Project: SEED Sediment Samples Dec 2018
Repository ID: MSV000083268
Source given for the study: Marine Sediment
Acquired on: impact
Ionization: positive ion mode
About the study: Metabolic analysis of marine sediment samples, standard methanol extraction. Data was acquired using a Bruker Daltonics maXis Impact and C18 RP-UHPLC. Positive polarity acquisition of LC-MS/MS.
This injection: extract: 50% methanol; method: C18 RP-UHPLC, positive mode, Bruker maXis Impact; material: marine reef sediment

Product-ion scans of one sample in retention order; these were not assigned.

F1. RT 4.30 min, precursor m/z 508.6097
89.0604;9,
133.0865;11,
144.0771;4,
177.1114;6,
189.0443;3,
233.0707;4,
277.0957;3,
437.2336;5,
449.2365;4,
481.2615;8,
493.2565;3,
506.6045;31,
506.9364;18,
508.6088;100

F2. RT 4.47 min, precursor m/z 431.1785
124.9376;14,
142.9481;1,
185.1152;4,
287.0634;12,
288.0675;1,
431.1784;100

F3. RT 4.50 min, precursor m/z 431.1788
124.9378;16,
142.9485;1,
185.1156;5,
287.0638;14,
288.0645;1,
431.1786;100

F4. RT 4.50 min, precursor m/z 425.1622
136.9337;5,
162.9490;7,
171.0977;3,
198.9731;3,
281.0477;21,
282.0471;3,
299.0601;19,
300.0591;3,
307.0623;4,
317.0682;4,
325.0709;10,
343.0861;3,
369.0947;4,
425.1627;100

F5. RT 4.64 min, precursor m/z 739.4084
737.4313;5,
739.4105;100

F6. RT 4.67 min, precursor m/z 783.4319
781.4177;4,
783.4355;100

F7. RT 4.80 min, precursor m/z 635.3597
199.1286;6,
449.2054;4,
633.4053;17,
635.3630;100

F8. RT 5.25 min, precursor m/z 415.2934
415.2022;25,
415.2932;100

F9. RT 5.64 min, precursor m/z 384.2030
81.0705;7,
95.0847;15,
121.0292;9,
123.0425;7,
133.0300;6,
137.1322;34,
148.0404;27,
149.0234;100,
150.0269;9,
154.1599;5,
166.0500;23,
225.1087;5,
284.1642;30,
285.1712;9

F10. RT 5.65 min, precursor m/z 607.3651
607.3665;100

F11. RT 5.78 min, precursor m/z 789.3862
789.3842;100

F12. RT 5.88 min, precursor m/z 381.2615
105.0331;3,
121.0633;1,
122.0609;2,
127.0365;1,
137.1337;3,
149.0246;1,
171.0631;37,
172.0667;3,
173.0783;9,
258.1837;1,
319.2225;1,
363.2537;1,
379.2307;1,
381.2608;100

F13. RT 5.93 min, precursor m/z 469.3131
80.9486;2,
171.0626;9,
172.0666;1,
173.0784;7,
215.0874;7,
217.1022;3,
259.1160;40,
260.1194;4,
261.1288;6,
363.2519;2,
365.2650;4,
467.2981;24,
469.3145;100

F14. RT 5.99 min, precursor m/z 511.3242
137.1375;5,
194.9349;5,
215.0876;6,
259.1127;19,
287.0663;7,
303.1405;5,
511.3250;100

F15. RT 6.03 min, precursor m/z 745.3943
745.3953;100

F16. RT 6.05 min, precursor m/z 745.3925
745.3932;100,
745.5164;2

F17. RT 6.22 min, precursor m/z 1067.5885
137.1325;5,
301.2036;3,
302.1757;6,
448.2258;4,
449.2189;4,
466.2328;9,
467.2421;2,
602.3615;22,
603.3620;8,
748.4061;7,
766.4164;6,
767.4147;3,
902.5411;4,
1067.5850;100

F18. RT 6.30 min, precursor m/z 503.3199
281.0475;5,
371.1618;7,
503.3196;100

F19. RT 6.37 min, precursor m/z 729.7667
89.0601;7,
307.2625;11,
308.2664;5,
613.3400;5,
685.4074;4,
685.7293;10,
686.4270;4,
686.7397;4,
727.7557;5,
728.1006;6,
729.7644;100

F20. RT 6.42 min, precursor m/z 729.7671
89.0578;9,
133.0901;10,
307.2636;10,
642.0474;5,
685.4014;8,
685.7357;8,
715.0930;8,
727.4142;5,
729.7651;100

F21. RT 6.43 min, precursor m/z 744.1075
133.0877;10,
160.0394;7,
307.2640;21,
448.2293;18,
700.0815;11,
700.4111;15,
744.1043;100

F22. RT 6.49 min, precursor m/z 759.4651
133.0879;3,
140.0676;5,
226.9539;3,
294.8812;2,
307.2614;12,
308.2676;2,
393.2119;2,
693.4206;2,
693.9193;4,
756.9625;2,
759.4581;100

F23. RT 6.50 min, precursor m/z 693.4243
89.0602;3,
216.9224;4,
226.9537;2,
307.2626;9,
646.0429;4,
646.3884;5,
675.4022;3,
690.0723;5,
690.4114;22,
690.7430;12,
690.9244;2,
691.0792;7,
691.4202;2,
693.4222;100

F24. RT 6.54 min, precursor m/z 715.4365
89.0603;3,
133.0864;5,
177.1137;2,
307.2641;10,
308.2679;2,
649.3849;1,
690.0742;2,
690.4082;2,
690.7422;1,
691.0746;2,
712.4240;2,
712.9213;2,
713.4402;1,
715.4344;100

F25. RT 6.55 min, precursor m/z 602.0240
81.0710;2,
128.9558;2,
133.0871;3,
166.0917;2,
307.2646;10,
308.2664;2,
350.2355;1,
557.9910;3,
558.3240;2,
558.3627;2,
558.6672;2,
600.0139;2,
600.3510;3,
602.0219;100

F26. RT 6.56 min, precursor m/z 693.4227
133.0867;7,
307.2628;14,
308.2678;3,
646.0481;3,
646.3758;3,
646.7175;3,
675.3995;4,
676.0680;4,
690.0735;30,
690.4091;43,
690.7468;27,
691.0774;15,
691.4141;5,
693.4218;100

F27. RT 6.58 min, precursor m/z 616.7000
133.0874;7,
269.9391;4,
307.2616;8,
331.9554;5,
333.9503;4,
393.9728;12,
413.9770;11,
415.9705;6,
455.9866;11,
475.9935;14,
477.9907;16,
540.0070;52,
558.0189;24,
616.6988;100

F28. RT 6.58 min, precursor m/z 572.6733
133.0860;7,
306.2077;4,
306.7116;4,
307.2641;12,
308.2665;4,
528.6480;5,
569.3239;5,
570.6664;4,
572.6733;100

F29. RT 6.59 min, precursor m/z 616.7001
89.0603;6,
307.2610;7,
331.9550;16,
393.9731;17,
395.9721;6,
413.9827;7,
415.9758;15,
455.9884;16,
457.9808;6,
475.9987;16,
477.9872;31,
540.0067;100,
558.0140;26,
616.6974;82

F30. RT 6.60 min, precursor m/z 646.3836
95.0871;8,
121.1013;5,
307.2658;17,
602.0158;9,
602.3637;14,
644.0098;26,
646.3822;100
